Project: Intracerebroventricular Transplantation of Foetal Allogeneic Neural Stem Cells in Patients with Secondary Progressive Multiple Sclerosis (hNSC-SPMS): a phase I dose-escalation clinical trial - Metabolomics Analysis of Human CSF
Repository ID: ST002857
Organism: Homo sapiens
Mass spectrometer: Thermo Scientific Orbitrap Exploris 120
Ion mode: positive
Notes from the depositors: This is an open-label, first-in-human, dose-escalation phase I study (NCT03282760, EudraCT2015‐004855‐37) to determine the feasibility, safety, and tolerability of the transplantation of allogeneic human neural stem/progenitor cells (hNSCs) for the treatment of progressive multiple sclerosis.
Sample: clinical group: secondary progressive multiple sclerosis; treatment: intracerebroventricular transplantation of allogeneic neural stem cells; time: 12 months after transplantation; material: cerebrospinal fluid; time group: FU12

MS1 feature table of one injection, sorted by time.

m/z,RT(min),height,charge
786.1663,3.61,4.4e4,-
85.0762,3.62,6.1e5,-
99.0555,3.62,5.5e5,-
83.0605,3.62,3.9e5,-
123.0793,3.62,2.7e5,-
128.1184,3.62,2.3e5,-
87.0918,3.62,2.0e5,-
126.1027,3.62,1.9e5,-
111.0919,3.62,1.5e5,-
101.0711,3.62,1.1e5,-
112.0871,3.62,9.5e4,-
153.1135,3.62,6.8e4,-
98.0715,3.62,4.8e4,-
136.0870,3.62,4.4e4,-
155.1291,3.62,4.3e4,-
131.0816,3.62,4.0e4,-
125.1074,3.62,4.0e4,-
125.0904,3.62,3.7e4,-
945.1999,3.62,1.8e5,-
890.2340,3.62,1.4e5,-
947.1986,3.62,1.3e5,1
952.2089,3.62,4.9e4,-
110.5217,3.63,3.8e4,-
97.0762,3.63,1.1e5,-
110.0715,3.63,1.0e5,-
122.0714,3.63,5.9e4,-
83.0605,3.64,2.3e5,-
611.1850,3.64,6.8e4,-
248.1699,3.64,5.2e4,-
113.0711,3.64,4.1e5,-
732.2246,3.64,6.6e4,1
777.1360,3.65,8.3e4,1
669.1562,3.65,4.6e5,1
218.9197,3.65,7.6e4,-
145.9792,3.65,5.9e4,-
406.9527,3.65,3.8e4,-
693.1173,3.65,3.1e5,1
688.1618,3.65,2.3e5,1
228.9557,3.65,6.2e4,-
95.0605,3.65,5.8e4,-
483.1337,3.65,3.6e4,-
124.0871,3.66,4.6e5,-
536.1656,3.66,4.2e5,-
108.0684,3.66,4.1e4,-
700.2350,3.66,3.6e4,-
541.1212,3.66,1.9e5,1
538.1629,3.66,9.9e4,1
612.1821,3.66,4.8e4,-
817.2792,3.66,4.6e4,1
762.1809,3.67,3.0e5,1
767.1365,3.67,2.2e5,1
610.1847,3.67,1.7e5,-
835.1241,3.67,4.6e4,-
860.1292,3.67,4.1e4,-
793.2251,3.67,4.1e4,-
537.1663,3.67,1.5e5,-
83.0605,3.68,5.0e5,-
124.0870,3.68,4.8e5,-
101.0711,3.68,1.1e5,-
165.1135,3.68,7.1e4,-
223.9884,3.68,3.7e4,-
745.1534,3.68,1.1e5,1
114.0735,3.69,4.6e4,-
780.1938,3.69,6.9e5,-
171.1492,3.69,7.4e4,-
404.2361,3.70,1.5e5,-
313.2736,3.70,1.2e5,1
790.2468,3.70,8.6e4,-
727.1442,3.70,8.4e4,-
373.0805,3.70,7.9e4,-
271.2267,3.70,7.5e4,-
332.2876,3.70,6.6e4,-
595.1549,3.70,4.7e4,-
766.1646,3.70,2.9e5,1
849.1757,3.70,5.7e5,-
851.1719,3.70,2.7e5,-
535.1705,3.70,2.6e5,-
382.0446,3.70,1.4e5,-
308.0257,3.71,2.3e5,-
765.1598,3.71,1.8e5,-
190.0713,3.71,9.7e4,-
806.1683,3.71,7.2e5,-
806.2627,3.71,7.0e5,-
299.0618,3.71,5.1e5,-
917.1644,3.71,4.6e5,1
389.1118,3.71,3.9e5,-
727.1639,3.71,2.1e5,1
765.1572,3.71,1.5e5,-
324.0746,3.71,5.6e4,-
298.0867,3.71,4.8e4,-
429.0889,3.72,3.7e5,1
373.0981,3.72,3.6e5,-
281.0513,3.72,2.2e5,-
447.0996,3.72,1.1e5,-
827.2431,3.72,1.1e5,-
373.1050,3.72,6.2e4,-
188.0922,3.72,5.5e4,-
725.1632,3.72,4.3e5,-
850.1745,3.72,3.2e5,-
415.0369,3.72,1.5e5,-
149.0449,3.72,1.2e5,-
299.0794,3.72,1.0e5,-
391.1089,3.72,1.0e5,-
503.1079,3.73,5.4e5,1
807.2622,3.73,3.8e5,1
726.1669,3.73,3.3e5,-
248.0589,3.73,3.3e5,-
356.0694,3.73,2.2e5,-
322.0778,3.73,2.0e5,-
357.0673,3.73,1.9e5,-
852.1727,3.73,1.8e5,-
298.0820,3.73,1.7e5,-
768.1601,3.73,1.5e5,-
390.1117,3.73,1.4e5,-
791.2471,3.73,1.2e5,-
871.1585,3.73,1.1e5,1
300.0612,3.73,9.8e4,-
297.0825,3.73,6.7e5,-
446.1195,3.73,3.7e5,-
807.1652,3.73,3.6e5,1
447.1165,3.73,2.6e5,1
359.0285,3.73,1.8e5,-
920.1610,3.73,1.7e5,-
167.0554,3.73,1.4e5,-
67.0416,3.73,6.3e4,-
331.2844,3.74,4.8e5,-
313.2737,3.74,3.2e5,-
593.1581,3.74,2.7e5,-
751.1430,3.74,1.1e5,-
101.0711,3.74,3.1e5,-
101.1075,3.74,1.1e5,-
100.1123,3.74,8.6e4,-
174.1277,3.74,1.8e5,-
732.2233,3.74,1.1e5,1
88.0758,3.74,8.1e4,-
80.0495,3.75,7.2e5,1
669.1565,3.75,6.3e5,-
670.1562,3.75,4.4e5,1
779.1353,3.75,1.4e5,-
75.0998,3.75,7.2e4,-
632.1913,3.75,6.3e4,-
732.1302,3.75,5.2e4,-
780.1941,3.75,5.5e5,-
745.1539,3.75,1.3e5,-
790.1394,3.75,1.0e5,-
808.2240,3.75,9.4e4,1
747.1542,3.75,7.6e4,-
807.1267,3.75,6.0e4,-
727.1447,3.75,4.1e4,-
199.1805,3.76,3.9e4,-
135.0029,3.77,2.3e5,-
243.9417,3.77,9.2e4,-
326.8767,3.77,5.9e4,-
83.0605,3.77,6.8e5,-
87.0918,3.77,2.5e5,-
270.9777,3.77,1.6e5,-
125.0711,3.77,1.4e5,-
217.1047,3.77,1.1e5,-
261.1309,3.77,1.1e5,-
615.1397,3.77,7.0e4,-
320.8639,3.77,5.6e4,-
582.2076,3.77,5.6e4,-
388.8514,3.77,5.0e4,-
118.5278,3.77,5.0e4,-
395.2768,3.77,4.4e4,-
744.8526,3.78,4.0e5,1
676.8645,3.78,3.3e5,-
610.1847,3.78,2.7e5,1
590.2671,3.78,1.9e5,-
293.2087,3.78,1.1e5,-
474.9403,3.78,1.1e5,-
791.8456,3.78,9.1e4,-
319.2245,3.78,9.0e4,-
365.1935,3.78,7.3e4,-
616.1408,3.78,6.3e4,-
778.8459,3.78,6.2e4,-
493.2021,3.78,5.9e4,-
689.8642,3.78,5.5e4,-
406.9525,3.78,5.5e4,-
771.3525,3.78,4.8e4,-
573.2405,3.78,4.6e4,-
305.1570,3.78,4.5e4,-
685.8355,3.78,4.4e4,-
420.8852,3.78,6.1e5,-
707.1696,3.78,5.5e5,1
488.8726,3.78,4.6e5,-
352.8976,3.78,3.5e5,-
556.8601,3.78,3.1e5,-
692.8349,3.78,2.9e5,-
624.8477,3.78,2.7e5,-
218.9197,3.78,2.7e5,-
804.8448,3.78,2.6e5,-
760.8233,3.78,2.5e5,-
880.8268,3.78,2.5e5,-
411.0938,3.78,2.2e5,-
828.8107,3.78,2.0e5,-
893.8269,3.78,1.8e5,-
422.8822,3.78,1.7e5,-
490.8694,3.78,1.5e5,-
354.8948,3.78,1.5e5,-
